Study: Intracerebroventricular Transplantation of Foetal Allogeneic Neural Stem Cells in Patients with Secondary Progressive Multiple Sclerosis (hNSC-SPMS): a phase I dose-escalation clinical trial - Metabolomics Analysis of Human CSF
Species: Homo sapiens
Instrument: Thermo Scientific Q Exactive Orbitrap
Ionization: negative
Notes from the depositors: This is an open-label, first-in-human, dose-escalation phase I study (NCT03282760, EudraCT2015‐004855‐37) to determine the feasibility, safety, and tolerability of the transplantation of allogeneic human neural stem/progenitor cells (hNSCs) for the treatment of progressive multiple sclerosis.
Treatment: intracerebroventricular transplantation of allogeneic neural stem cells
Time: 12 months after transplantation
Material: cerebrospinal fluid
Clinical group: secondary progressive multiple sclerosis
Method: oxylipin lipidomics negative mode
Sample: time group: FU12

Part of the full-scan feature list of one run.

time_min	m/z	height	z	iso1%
4.89	249.1860	2.6e4	-	-
4.90	405.1927	4.1e4	-	-
4.90	376.2528	4.0e4	-	-
4.90	255.1964	3.4e4	-	-
4.90	164.8946	3.1e4	-	-
4.90	509.0644	2.3e4	-	-
4.90	154.0863	4.6e4	-	-
4.90	379.2685	3.9e4	-	-
4.90	199.0971	2.4e4	-	-
4.90	257.2123	2.3e4	-	-
4.91	597.0811	2.1e5	1	42
4.91	171.1018	5.9e4	-	-
4.92	275.1503	7.8e4	-	-
4.92	566.3468	7.5e4	1	32
4.92	369.3010	5.8e4	1	32
4.92	160.8918	3.5e4	-	-
4.92	161.8931	2.1e4	-	-
4.92	103.0387	1.1e5	-	-
4.93	445.3169	3.7e4	-	-
4.93	520.3855	3.1e4	-	-
4.93	397.1586	4.5e4	-	-
4.94	509.1006	3.0e5	1	38
4.94	499.0721	2.3e5	1	41
4.94	301.0058	1.9e5	-	-
4.94	419.0509	1.6e5	1	38
4.94	441.0327	1.3e5	1	30
4.94	553.1273	9.9e4	1	53
4.94	228.9658	8.8e4	-	-
4.94	530.3022	4.6e4	-	-
4.94	480.3099	4.5e4	-	-
4.94	491.0899	3.7e4	1	35
4.94	302.0052	3.7e4	-	-
4.94	303.0024	3.4e4	-	-
4.94	342.1992	3.0e4	-	-
4.94	475.1751	2.9e4	-	-
4.94	567.1429	2.8e4	-	-
4.94	347.0113	2.6e4	-	-
4.94	526.0909	2.2e4	-	-
4.95	645.0660	2.0e5	1	54
4.95	407.1874	2.0e5	1	23
